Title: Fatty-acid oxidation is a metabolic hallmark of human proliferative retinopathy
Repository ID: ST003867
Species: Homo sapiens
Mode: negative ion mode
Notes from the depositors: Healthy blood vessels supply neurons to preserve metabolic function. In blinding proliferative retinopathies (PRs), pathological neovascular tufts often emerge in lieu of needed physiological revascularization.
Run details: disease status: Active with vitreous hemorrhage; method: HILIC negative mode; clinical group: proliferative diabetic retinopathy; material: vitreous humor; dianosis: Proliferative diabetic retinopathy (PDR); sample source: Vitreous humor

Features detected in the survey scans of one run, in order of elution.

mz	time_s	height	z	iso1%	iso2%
253.108	64	2.2e5	-	-	-
243.124	64	2.0e5	-	-	-
487.306	64	2.0e5	-	-	-
195.103	64	1.7e5	-	-	-
375.203	64	1.7e5	-	-	-
269.103	64	1.6e5	-	-	-
199.098	64	1.5e5	-	-	-
151.076	64	1.5e5	-	-	-
333.156	64	1.5e5	-	-	-
202.054	64	1.4e5	-	-	-
211.098	64	1.4e5	-	-	-
269.139	64	1.3e5	-	-	-
155.071	64	7.6e5	-	-	-
257.046	64	3.5e5	-	-	-
205.054	64	2.3e5	-	-	-
373.187	64	1.9e5	-	-	-
209.074	64	1.7e5	-	-	-
259.119	64	1.6e5	-	-	-
291.102	64	1.4e5	-	-	-
334.144	64	1.4e5	-	-	-
414.255	64	1.3e5	-	-	-
413.197	64	7.5e5	1	30	-
273.134	64	2.9e5	-	-	-
387.203	64	2.8e5	-	-	-
345.156	64	2.6e5	-	-	-
407.281	64	2.4e5	-	-	-
139.077	64	2.3e5	-	-	-
271.166	64	2.2e5	-	-	-
97.029	64	2.2e5	-	-	-
299.150	64	2.1e5	-	-	-
511.350	64	1.5e5	-	-	-
271.085	65	7.2e5	-	-	-
217.003	65	5.6e5	-	-	-
329.161	65	3.7e5	-	-	-
416.270	65	3.6e5	-	-	-
433.297	65	3.4e5	1	27	-
111.045	65	2.5e5	-	-	-
285.135	65	2.4e5	-	-	-
239.092	65	2.2e5	-	-	-
174.059	65	2.1e5	-	-	-
